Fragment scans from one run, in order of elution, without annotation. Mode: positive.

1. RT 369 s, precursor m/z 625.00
peak_list:
  84.960: 467
  91.054: 102
  114.092: 107
  201.047: 384
  210.127: 125
  220.114: 100
  222.128: 126
  224.143: 112
  226.160: 133
  234.128: 564
  236.142: 145
  237.149: 109
  238.159: 135
  240.175: 751
  241.178: 123
  242.190: 386
  244.207: 467
  252.175: 759
  254.190: 999
  255.195: 162
  256.206: 829
  257.210: 141
  258.222: 921
  259.225: 158
  264.176: 230
  266.191: 482
  268.207: 206
  270.222: 427
  279.094: 383
  387.236: 246
  389.247: 96
  407.241: 143
  433.279: 131
  530.297: 157
  563.305: 109
  607.329: 409

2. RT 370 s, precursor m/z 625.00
peak_list:
  84.960: 441
  97.970: 94
  198.129: 94
  201.047: 257
  208.113: 92
  222.128: 111
  224.144: 120
  226.161: 112
  234.129: 425
  235.133: 106
  236.144: 174
  237.150: 113
  238.160: 108
  240.175: 764
  241.179: 122
  242.191: 472
  244.207: 428
  252.175: 705
  253.178: 104
  254.191: 999
  255.194: 179
  256.206: 801
  257.210: 125
  258.222: 926
  259.225: 143
  264.176: 253
  266.191: 472
  268.206: 204
  270.222: 447
  279.094: 269
  387.236: 227
  389.249: 114
  407.241: 141
  433.279: 106
  563.298: 92
  607.331: 390

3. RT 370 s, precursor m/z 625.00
peak_list:
  84.960: 537
  91.055: 119
  97.970: 112
  114.092: 143
  201.047: 358
  204.083: 125
  210.129: 154
  222.128: 123
  224.143: 110
  226.159: 148
  234.128: 295
  236.144: 177
  237.149: 119
  238.159: 141
  240.176: 740
  241.179: 115
  242.191: 545
  244.207: 469
  252.175: 732
  254.190: 990
  255.195: 187
  256.206: 867
  257.210: 144
  258.222: 999
  259.225: 132
  261.112: 145
  264.175: 258
  266.191: 551
  268.206: 234
  270.222: 503
  279.095: 405
  349.198: 123
  387.236: 236
  407.242: 143
  433.278: 155
  607.332: 393

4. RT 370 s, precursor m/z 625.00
peak_list:
  84.960: 532
  97.969: 112
  201.046: 325
  204.080: 119
  208.114: 100
  210.127: 133
  213.151: 106
  224.143: 117
  226.159: 109
  234.129: 170
  236.144: 123
  238.159: 134
  240.175: 584
  241.179: 100
  242.191: 577
  244.206: 450
  252.176: 613
  253.180: 124
  254.190: 992
  255.195: 167
  256.206: 820
  257.209: 125
  258.222: 999
  259.225: 165
  261.110: 228
  264.174: 206
  266.190: 564
  268.206: 225
  270.222: 458
  279.093: 340
  349.198: 116
  387.234: 165
  407.240: 179
  433.277: 172
  607.328: 280
  619.439: 113

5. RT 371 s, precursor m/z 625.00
peak_list:
  77.040: 99
  84.960: 484
  91.055: 126
  97.970: 97
  114.092: 120
  201.047: 322
  204.082: 101
  210.127: 100
  224.142: 125
  226.159: 115
  234.129: 112
  236.142: 106
  238.159: 124
  240.176: 539
  242.191: 521
  244.206: 411
  252.175: 513
  253.178: 100
  254.190: 967
  255.193: 145
  256.206: 686
  257.211: 146
  258.222: 999
  259.226: 162
  261.110: 293
  264.175: 200
  266.190: 535
  268.206: 215
  270.222: 523
  279.094: 347
  329.137: 140
  349.197: 101
  387.234: 172
  407.241: 156
  433.278: 134
  607.330: 288

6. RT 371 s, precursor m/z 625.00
peak_list:
  77.039: 99
  84.960: 454
  91.055: 131
  105.034: 108
  114.092: 108
  133.088: 103
  201.047: 274
  210.127: 114
  222.128: 105
  224.143: 140
  236.143: 111
  238.159: 97
  240.175: 457
  242.190: 424
  244.207: 350
  252.175: 477
  254.191: 950
  255.194: 158
  256.206: 687
  257.208: 93
  258.222: 999
  259.226: 190
  261.111: 300
  264.176: 159
  266.191: 549
  267.192: 109
  268.206: 208
  270.222: 446
  279.094: 315
  329.136: 333
  387.238: 120
  407.241: 180
  433.278: 133
  498.606: 179
  498.939: 106
  607.330: 324

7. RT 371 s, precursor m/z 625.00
peak_list:
  77.039: 138
  84.960: 404
  91.055: 134
  105.034: 147
  115.055: 102
  133.087: 110
  201.046: 257
  210.127: 118
  222.126: 96
  224.145: 140
  236.142: 104
  238.160: 91
  240.175: 379
  242.191: 406
  244.206: 325
  246.224: 92
  252.175: 449
  254.191: 962
  255.194: 161
  256.207: 630
  257.211: 99
  258.222: 999
  259.226: 149
  261.111: 357
  264.175: 131
  266.191: 537
  268.207: 228
  270.222: 483
  279.095: 284
  329.137: 683
  330.141: 103
  407.241: 149
  433.278: 99
  498.605: 223
  498.938: 148
  607.330: 330

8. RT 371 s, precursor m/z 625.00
peak_list:
  77.039: 104
  84.960: 317
  91.054: 131
  105.033: 145
  128.061: 83
  133.086: 90
  201.047: 210
  210.126: 97
  224.145: 106
  236.145: 93
  240.175: 275
  242.191: 299
  244.206: 255
  252.175: 398
  254.190: 774
  255.194: 114
  256.206: 517
  257.210: 89
  258.222: 783
  259.225: 109
  261.110: 294
  264.175: 108
  266.190: 444
  267.195: 84
  268.207: 162
  270.222: 384
  279.094: 242
  315.122: 84
  329.136: 999
  330.140: 154
  407.240: 106
  433.279: 91
  498.603: 214
  498.940: 161
  552.309: 101
  607.331: 280

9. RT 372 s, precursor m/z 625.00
peak_list:
  77.038: 63
  84.960: 201
  91.054: 96
  105.034: 88
  114.091: 50
  115.054: 60
  128.062: 74
  152.062: 48
  155.086: 52
  201.046: 124
  210.127: 65
  224.145: 70
  236.144: 80
  240.175: 152
  242.191: 177
  244.206: 126
  252.174: 271
  254.190: 419
  255.195: 78
  256.206: 280
  258.221: 488
  259.226: 82
  261.110: 156
  264.176: 63
  266.191: 275
  268.206: 111
  270.222: 235
  279.093: 132
  329.136: 999
  330.140: 149
  407.242: 66
  433.278: 52
  498.606: 119
  498.939: 90
  552.312: 71
  607.330: 128

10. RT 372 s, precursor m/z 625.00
peak_list:
  77.039: 50
  84.960: 131
  91.055: 83
  105.034: 74
  115.055: 53
  128.063: 62
  129.070: 40
  141.070: 43
  152.062: 40
  155.086: 46
  183.117: 40
  201.046: 70
  210.128: 38
  224.143: 43
  236.143: 64
  240.175: 101
  242.191: 137
  244.207: 88
  252.175: 197
  254.190: 274
  255.195: 46
  256.207: 208
  258.222: 320
  259.226: 60
  261.110: 111
  266.191: 198
  267.195: 41
  268.206: 76
  270.222: 164
  279.095: 85
  329.137: 999
  330.140: 161
  498.604: 57
  552.311: 75
  552.814: 47
  607.331: 73

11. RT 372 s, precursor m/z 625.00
peak_list:
  77.039: 40
  84.960: 94
  91.055: 68
  105.033: 71
  115.055: 47
  128.063: 51
  141.071: 48
  152.064: 40
  153.070: 38
  155.085: 51
  183.117: 38
  201.047: 65
  211.113: 37
  229.124: 30
  236.144: 66
  240.175: 67
  242.191: 99
  244.207: 76
  252.175: 153
  254.191: 199
  255.194: 38
  256.206: 145
  258.222: 243
  259.226: 39
  261.110: 77
  266.191: 161
  267.194: 31
  268.207: 53
  270.222: 126
  279.094: 62
  329.136: 999
  330.140: 175
  552.310: 88
  552.813: 42
  563.305: 42
  607.330: 35

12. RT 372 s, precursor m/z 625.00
peak_list:
  77.039: 34
  84.960: 79
  91.055: 69
  105.034: 62
  115.055: 37
  128.062: 53
  129.070: 29
  141.070: 41
  152.063: 37
  153.070: 31
  155.085: 51
  183.118: 44
  201.047: 52
  211.113: 33
  229.124: 33
  236.144: 69
  238.159: 24
  240.175: 60
  242.191: 79
  244.206: 57
  252.175: 136
  254.190: 160
  256.206: 110
  258.222: 187
  259.225: 30
  261.111: 73
  266.191: 134
  268.207: 42
  270.222: 108
  279.094: 55
  329.136: 999
  330.140: 185
  552.311: 73
  552.813: 39
  563.304: 40
  607.329: 29

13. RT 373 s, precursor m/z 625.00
peak_list:
  77.039: 30
  84.960: 61
  91.054: 63
  105.034: 65
  115.055: 37
  128.062: 49
  129.069: 22
  141.070: 36
  152.062: 33
  153.070: 31
  155.086: 45
  183.117: 39
  201.047: 49
  211.112: 28
  229.124: 28
  236.144: 61
  240.175: 54
  242.191: 74
  244.207: 52
  252.175: 104
  254.191: 130
  255.195: 24
  256.206: 100
  258.222: 154
  259.226: 26
  261.110: 60
  266.191: 111
  268.206: 30
  270.222: 110
  279.094: 44
  329.136: 999
  330.140: 167
  552.311: 64
  552.812: 29
  563.304: 43
  607.331: 26

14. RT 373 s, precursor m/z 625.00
peak_list:
  77.039: 30
  84.960: 65
  91.055: 59
  105.034: 59
  115.054: 34
  128.062: 48
  141.070: 35
  152.063: 38
  153.070: 31
  155.085: 50
  165.070: 25
  183.117: 39
  201.047: 42
  211.113: 39
  229.122: 26
  236.144: 56
  240.175: 56
  242.190: 75
  244.206: 50
  252.175: 96
  254.190: 125
  255.194: 22
  256.206: 95
  258.222: 141
  259.226: 24
  261.110: 61
  266.191: 109
  268.206: 32
  270.222: 118
  279.094: 42
  329.136: 999
  330.140: 166
  552.311: 54
  552.812: 30
  563.304: 42
  607.330: 25

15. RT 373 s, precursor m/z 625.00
peak_list:
  77.038: 30
  84.960: 65
  91.054: 58
  105.034: 64
  115.055: 41
  128.062: 48
  129.070: 25
  141.070: 32
  152.063: 31
  153.069: 28
  155.086: 50
  165.070: 23
  183.117: 37
  201.047: 43
  211.112: 33
  229.124: 25
  236.143: 52
  240.175: 56
  242.191: 72
  244.206: 53
  252.175: 90
  254.190: 122
  256.206: 89
  258.222: 141
  259.226: 27
  261.111: 71
  266.190: 103
  268.207: 32
  270.222: 142
  271.225: 23
  279.095: 47
  329.136: 999
  330.139: 169
  552.310: 37
  563.305: 33
  607.330: 31

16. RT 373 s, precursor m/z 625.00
peak_list:
  77.039: 25
  84.960: 65
  91.055: 56
  105.034: 56
  115.055: 32
  128.062: 42
  129.069: 23
  141.070: 26
  152.063: 28
  153.070: 27
  155.086: 42
  183.116: 38
  201.047: 50
  211.113: 31
  229.124: 27
  236.144: 41
  240.175: 61
  242.190: 64
  244.206: 45
  252.175: 91
  254.191: 138
  255.195: 26
  256.206: 95
  258.222: 151
  259.226: 26
  261.111: 63
  266.191: 112
  268.207: 34
  270.222: 177
  271.226: 30
  279.095: 49
  329.136: 999
  330.139: 170
  552.311: 28
  563.305: 34
  607.329: 35

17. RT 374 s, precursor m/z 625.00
peak_list:
  77.039: 26
  84.960: 66
  91.055: 54
  105.034: 46
  115.055: 31
  128.062: 39
  129.071: 22
  141.070: 25
  152.062: 27
  155.085: 34
  183.116: 26
  201.047: 51
  211.112: 27
  229.124: 23
  236.143: 35
  238.160: 38
  240.175: 64
  242.191: 70
  244.207: 50
  252.175: 97
  254.190: 173
  255.194: 23
  256.206: 103
  258.222: 177
  259.225: 31
  261.110: 46
  266.191: 116
  267.194: 22
  268.207: 38
  270.222: 227
  271.226: 42
  279.094: 47
  329.136: 999
  330.140: 168
  563.304: 27
  607.330: 34

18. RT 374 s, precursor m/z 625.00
peak_list:
  84.960: 101
  91.055: 53
  105.035: 45
  115.055: 35
  128.063: 40
  152.062: 32
  155.085: 33
  183.117: 31
  201.047: 67
  210.126: 26
  211.112: 28
  224.143: 34
  236.144: 33
  238.159: 73
  240.174: 80
  242.191: 78
  244.207: 62
  248.143: 36
  252.175: 108
  254.190: 229
  255.194: 37
  256.206: 115
  258.222: 218
  259.227: 35
  261.111: 52
  266.191: 157
  268.205: 35
  270.222: 296
  271.225: 54
  279.094: 67
  329.136: 999
  330.139: 170
  461.142: 26
  513.277: 27
  563.303: 34
  607.329: 33

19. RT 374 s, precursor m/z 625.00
peak_list:
  84.960: 124
  91.055: 54
  115.055: 42
  128.063: 40
  155.085: 39
  180.081: 36
  201.047: 91
  222.129: 51
  224.144: 41
  236.144: 41
  238.160: 193
  239.164: 52
  240.175: 125
  242.192: 100
  244.206: 85
  248.144: 52
  252.175: 149
  254.191: 319
  255.195: 57
  256.206: 163
  258.222: 321
  259.225: 58
  261.111: 39
  266.191: 205
  268.206: 53
  270.222: 427
  271.227: 88
  279.094: 97
  329.136: 999
  330.140: 161
  359.206: 44
  461.144: 40
  513.280: 77
  513.613: 51
  563.306: 49
  607.330: 49

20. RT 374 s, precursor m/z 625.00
peak_list:
  84.960: 194
  91.055: 72
  133.087: 53
  180.081: 84
  201.047: 128
  222.129: 135
  223.132: 57
  224.143: 58
  236.144: 69
  238.159: 470
  239.164: 110
  240.174: 177
  242.190: 132
  244.206: 120
  248.144: 110
  252.175: 234
  253.180: 52
  254.190: 445
  255.194: 73
  256.207: 238
  258.222: 466
  259.225: 71
  266.191: 310
  267.195: 59
  268.206: 83
  270.222: 618
  271.225: 102
  279.095: 132
  329.136: 999
  330.140: 155
  359.203: 74
  461.142: 66
  513.280: 147
  513.615: 107
  563.304: 73
  607.329: 82

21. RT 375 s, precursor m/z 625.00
peak_list:
  84.960: 271
  91.055: 94
  133.087: 68
  180.081: 160
  201.047: 179
  208.113: 73
  222.128: 251
  223.134: 118
  224.143: 84
  236.143: 97
  238.159: 999
  239.164: 200
  240.175: 278
  242.192: 207
  244.206: 163
  248.144: 161
  252.175: 375
  254.191: 614
  255.195: 113
  256.207: 353
  258.222: 717
  259.226: 126
  266.191: 447
  267.196: 89
  268.207: 129
  270.222: 745
  271.226: 141
  279.094: 201
  329.137: 841
  330.140: 114
  359.203: 128
  461.144: 92
  513.282: 184
  513.616: 143
  563.303: 108
  607.332: 176

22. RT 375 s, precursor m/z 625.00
peak_list:
  84.960: 270
  91.054: 65
  107.061: 60
  133.086: 67
  180.081: 165
  201.047: 148
  207.104: 62
  222.128: 314
  223.134: 137
  224.142: 86
  236.144: 110
  238.159: 999
  239.164: 200
  240.175: 213
  242.191: 173
  244.206: 117
  248.145: 149
  252.175: 353
  254.191: 507
  255.194: 82
  256.206: 310
  258.222: 624
  259.225: 108
  266.190: 376
  268.208: 109
  270.222: 606
  271.225: 113
  279.094: 159
  329.136: 350
  359.205: 104
  461.143: 74
  513.279: 131
  513.613: 81
  563.304: 112
  607.330: 256
  609.343: 73

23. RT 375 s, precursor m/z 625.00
peak_list:
  84.960: 253
  107.060: 90
  180.081: 148
  201.047: 162
  207.104: 82
  210.128: 71
  222.128: 457
  223.133: 145
  224.142: 82
  236.143: 117
  238.159: 999
  239.163: 173
  240.174: 251
  242.190: 204
  244.207: 144
  248.144: 143
  252.175: 399
  254.190: 480
  255.193: 79
  256.206: 264
  258.222: 638
  259.225: 110
  266.191: 376
  267.194: 71
  268.206: 117
  270.222: 577
  271.225: 92
  279.095: 165
  329.136: 197
  359.203: 109
  461.142: 91
  513.281: 85
  513.614: 77
  563.304: 122
  607.330: 308
  608.334: 68

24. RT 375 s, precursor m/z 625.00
peak_list:
  84.960: 292
  107.060: 183
  180.082: 190
  201.047: 205
  207.104: 117
  222.128: 717
  223.132: 195
  224.143: 97
  236.143: 124
  238.159: 999
  239.164: 182
  240.175: 292
  242.190: 266
  244.207: 162
  248.144: 179
  252.175: 453
  254.191: 622
  255.194: 114
  256.206: 330
  258.222: 820
  259.226: 131
  261.110: 116
  266.191: 461
  268.206: 156
  270.222: 630
  271.225: 93
  272.238: 93
  279.094: 202
  329.137: 141
  359.204: 148
  461.143: 99
  563.304: 150
  574.324: 92
  607.330: 463
  608.334: 100
  609.340: 108

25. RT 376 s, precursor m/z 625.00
peak_list:
  84.960: 377
  107.061: 218
  152.108: 115
  180.082: 141
  201.047: 218
  207.105: 171
  222.128: 883
  223.133: 239
  224.142: 142
  236.145: 147
  238.159: 903
  239.164: 178
  240.175: 337
  242.190: 298
  244.207: 185
  248.145: 233
  249.148: 111
  252.175: 576
  253.179: 115
  254.190: 840
  255.194: 145
  256.207: 392
  258.222: 999
  259.226: 158
  261.110: 120
  266.191: 522
  268.207: 227
  270.222: 693
  272.236: 110
  279.095: 223
  329.137: 199
  359.204: 145
  461.144: 124
  563.307: 195
  574.324: 161
  607.330: 497

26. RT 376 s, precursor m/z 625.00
peak_list:
  84.960: 366
  107.060: 218
  152.108: 274
  180.081: 117
  201.047: 240
  207.104: 158
  222.128: 914
  223.133: 216
  224.143: 143
  236.144: 134
  238.159: 709
  239.164: 144
  240.175: 325
  242.191: 308
  244.207: 195
  248.145: 245
  252.175: 541
  254.191: 987
  255.195: 187
  256.206: 415
  258.222: 999
  259.225: 163
  261.111: 190
  266.191: 508
  267.194: 117
  268.206: 291
  270.222: 663
  271.225: 120
  279.094: 252
  292.189: 136
  329.138: 262
  359.205: 191
  461.144: 122
  563.305: 191
  574.323: 185
  607.329: 421

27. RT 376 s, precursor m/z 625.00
peak_list:
  84.960: 309
  91.055: 100
  107.061: 162
  124.112: 112
  152.107: 282
  201.047: 202
  207.103: 121
  222.128: 804
  223.132: 146
  224.143: 129
  238.159: 484
  239.163: 101
  240.175: 250
  242.191: 207
  244.206: 150
  248.144: 196
  249.149: 103
  252.176: 529
  253.179: 101
  254.191: 999
  255.196: 180
  256.206: 341
  258.222: 817
  259.226: 143
  261.111: 155
  264.175: 103
  266.190: 458
  268.206: 278
  270.222: 549
  279.095: 186
  292.189: 150
  329.135: 244
  359.205: 145
  563.304: 180
  574.326: 215
  607.331: 232

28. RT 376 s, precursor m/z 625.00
peak_list:
  84.960: 287
  107.060: 107
  124.112: 107
  152.107: 306
  201.047: 186
  222.127: 552
  223.132: 141
  224.143: 128
  238.159: 450
  239.164: 111
  240.175: 202
  242.190: 167
  244.206: 179
  248.144: 216
  249.150: 124
  252.175: 503
  253.177: 103
  254.190: 999
  255.194: 187
  256.206: 315
  258.222: 739
  259.225: 127
  261.111: 178
  264.175: 109
  266.191: 463
  268.206: 362
  270.221: 517
  279.094: 215
  292.188: 186
  329.136: 326
  359.205: 146
  485.178: 112
  563.302: 108
  574.324: 200
  574.826: 106
  607.331: 145

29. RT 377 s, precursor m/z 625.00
peak_list:
  84.959: 253
  124.112: 110
  152.107: 339
  201.047: 206
  207.104: 102
  210.127: 91
  222.128: 497
  223.133: 87
  224.143: 109
  238.159: 434
  239.164: 94
  240.175: 185
  242.191: 136
  244.207: 156
  248.145: 190
  252.176: 508
  253.176: 92
  254.191: 999
  255.194: 159
  256.207: 276
  258.222: 727
  259.226: 136
  261.110: 204
  264.176: 100
  266.191: 461
  268.206: 422
  270.222: 500
  271.227: 86
  279.093: 199
  292.189: 183
  329.137: 396
  359.204: 114
  485.179: 169
  574.323: 146
  574.828: 85
  607.330: 84

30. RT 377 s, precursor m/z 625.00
peak_list:
  84.960: 291
  91.055: 88
  124.112: 96
  152.107: 295
  201.048: 183
  210.128: 119
  222.127: 411
  223.134: 96
  224.143: 106
  238.159: 452
  239.164: 99
  240.174: 173
  242.191: 147
  244.206: 142
  248.144: 243
  249.146: 95
  250.159: 90
  252.175: 500
  253.177: 113
  254.191: 999
  255.194: 171
  256.206: 289
  258.222: 782
  259.225: 128
  261.110: 274
  264.176: 106
  266.191: 510
  267.195: 87
  268.206: 504
  270.222: 509
  279.095: 204
  292.189: 158
  329.137: 430
  359.204: 107
  485.179: 232
  574.324: 121

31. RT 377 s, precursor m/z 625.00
peak_list:
  84.960: 299
  91.055: 89
  105.034: 112
  152.107: 224
  201.047: 174
  210.128: 101
  222.128: 449
  223.134: 112
  224.143: 124
  238.159: 411
  239.165: 107
  240.175: 188
  242.191: 160
  244.206: 162
  248.144: 228
  252.176: 416
  253.178: 115
  254.191: 999
  255.195: 175
  256.206: 321
  258.222: 848
  259.225: 140
  261.111: 435
  264.175: 97
  266.191: 558
  268.206: 512
  270.221: 540
  271.226: 90
  279.094: 176
  292.190: 134
  329.136: 417
  359.205: 106
  485.179: 245
  527.955: 153
  528.290: 118
  574.322: 92

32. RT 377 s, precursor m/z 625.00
peak_list:
  84.960: 334
  105.034: 133
  152.108: 141
  201.047: 207
  207.104: 95
  210.126: 98
  222.128: 419
  223.133: 136
  224.144: 131
  238.159: 415
  239.162: 93
  240.175: 215
  242.191: 230
  244.208: 155
  248.144: 211
  249.149: 106
  250.159: 105
  252.176: 421
  254.191: 999
  255.193: 184
  256.206: 312
  258.222: 876
  259.225: 165
  261.110: 589
  264.176: 119
  266.190: 609
  267.194: 102
  268.206: 595
  269.210: 105
  270.221: 643
  279.094: 221
  329.136: 396
  485.178: 271
  527.954: 216
  528.286: 130
  528.623: 96

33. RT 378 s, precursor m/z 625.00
peak_list:
  77.040: 126
  84.960: 371
  105.034: 153
  201.048: 244
  207.104: 104
  208.113: 114
  210.128: 105
  222.128: 500
  223.132: 138
  224.142: 123
  236.145: 125
  238.159: 326
  240.175: 220
  242.191: 353
  244.206: 179
  248.144: 243
  250.160: 99
  252.175: 409
  254.191: 972
  255.194: 171
  256.205: 354
  258.222: 999
  259.226: 185
  261.110: 792
  264.175: 123
  266.191: 698
  267.195: 113
  268.206: 861
  269.210: 128
  270.222: 782
  271.225: 119
  279.094: 205
  329.137: 298
  485.179: 222
  527.956: 227
  528.291: 190

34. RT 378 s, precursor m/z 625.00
peak_list:
  77.039: 105
  84.960: 360
  91.054: 86
  105.034: 133
  201.047: 225
  207.106: 91
  208.113: 86
  210.128: 86
  222.128: 424
  224.143: 111
  236.144: 121
  238.160: 218
  240.175: 198
  242.192: 390
  244.207: 151
  248.145: 164
  252.175: 336
  254.191: 732
  255.194: 131
  256.206: 269
  258.222: 970
  259.226: 155
  261.110: 766
  264.175: 130
  266.191: 618
  267.194: 92
  268.206: 999
  269.209: 177
  270.221: 700
  271.225: 126
  272.237: 91
  279.093: 194
  329.137: 176
  485.179: 136
  527.953: 137
  528.288: 89

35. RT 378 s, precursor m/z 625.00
peak_list:
  77.038: 85
  84.960: 244
  91.055: 74
  105.033: 92
  201.047: 162
  208.111: 72
  210.128: 68
  222.127: 316
  223.134: 96
  236.145: 146
  238.159: 140
  240.175: 167
  242.191: 332
  244.206: 90
  248.144: 79
  252.176: 266
  254.191: 522
  255.194: 86
  256.206: 212
  258.222: 816
  259.226: 133
  261.111: 606
  262.115: 85
  264.175: 109
  266.191: 488
  267.195: 101
  268.206: 999
  269.210: 170
  270.222: 610
  271.225: 96
  279.094: 168
  282.222: 67
  329.137: 69
  527.954: 75
  528.286: 67
  607.331: 70

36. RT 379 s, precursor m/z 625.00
peak_list:
  77.039: 90
  84.960: 234
  105.034: 92
  157.090: 66
  201.047: 159
  208.112: 61
  210.128: 70
  222.128: 321
  223.133: 74
  224.144: 67
  236.143: 203
  238.160: 124
  240.175: 161
  242.190: 293
  244.206: 98
  252.174: 236
  254.191: 454
  255.194: 92
  256.206: 174
  258.222: 791
  259.225: 134
  261.110: 536
  264.174: 109
  266.191: 442
  267.194: 79
  268.206: 999
  269.209: 173
  270.221: 578
  271.226: 99
  272.237: 62
  279.094: 146
  282.223: 65
  353.230: 131
  369.197: 74
  432.312: 74
  607.329: 91

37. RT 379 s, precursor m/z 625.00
peak_list:
  77.039: 93
  84.960: 244
  91.055: 85
  105.035: 80
  201.047: 167
  204.082: 67
  221.119: 71
  222.128: 256
  236.144: 247
  237.148: 68
  238.159: 116
  240.175: 158
  242.191: 264
  244.206: 95
  250.160: 72
  252.175: 247
  254.191: 507
  255.195: 82
  256.205: 181
  258.222: 918
  259.225: 151
  261.110: 429
  264.176: 88
  266.191: 507
  267.194: 95
  268.206: 999
  269.210: 156
  270.222: 620
  271.226: 112
  279.094: 169
  353.230: 454
  354.233: 77
  369.196: 219
  375.211: 135
  432.311: 78
  607.331: 130

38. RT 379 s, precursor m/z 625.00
peak_list:
  84.960: 142
  91.055: 89
  157.090: 46
  201.047: 110
  222.128: 136
  236.143: 177
  238.159: 53
  240.174: 91
  242.190: 131
  244.206: 65
  251.095: 82
  252.175: 136
  254.191: 342
  255.193: 59
  256.206: 113
  258.222: 631
  259.225: 105
  261.110: 193
  264.174: 55
  266.191: 292
  267.068: 49
  267.194: 49
  268.206: 477
  269.210: 82
  270.222: 373
  271.226: 72
  279.094: 102
  333.175: 65
  353.229: 999
  354.233: 178
  369.195: 427
  370.199: 59
  375.212: 327
  376.214: 52
  432.311: 49
  607.329: 92

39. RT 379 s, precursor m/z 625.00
peak_list:
  77.039: 27
  84.960: 45
  91.055: 57
  93.070: 27
  105.070: 29
  107.087: 24
  201.046: 41
  222.128: 38
  236.143: 62
  240.175: 33
  242.190: 42
  244.206: 29
  251.096: 63
  252.175: 50
  254.191: 154
  256.206: 48
  258.222: 280
  259.224: 54
  261.111: 46
  266.190: 112
  267.069: 47
  268.206: 129
  270.221: 150
  277.217: 26
  279.094: 40
  333.175: 58
  335.213: 28
  351.185: 26
  353.229: 999
  354.232: 186
  355.232: 27
  369.195: 368
  370.199: 60
  375.212: 337
  376.215: 56
  607.329: 45

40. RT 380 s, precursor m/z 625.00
peak_list:
  81.070: 20
  84.960: 25
  91.054: 48
  93.070: 28
  105.070: 27
  107.086: 22
  201.046: 25
  236.143: 34
  242.191: 22
  251.095: 46
  252.175: 33
  254.190: 83
  256.205: 25
  258.222: 160
  259.224: 33
  266.190: 62
  267.068: 55
  268.206: 46
  270.222: 74
  277.217: 30
  279.095: 27
  333.174: 48
  335.213: 24
  337.257: 22
  351.184: 24
  353.229: 999
  353.420: 31
  354.233: 199
  355.234: 25
  369.195: 372
  370.199: 66
  375.211: 358
  376.215: 63
  385.167: 36
  387.168: 31
  607.329: 27

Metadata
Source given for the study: cover crops
Setting: hydroponic
Material: root exudate
Method: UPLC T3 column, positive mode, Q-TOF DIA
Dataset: CoverCrop RootExudates LCMS/MS DIA
Tags: cover crops, root exudates
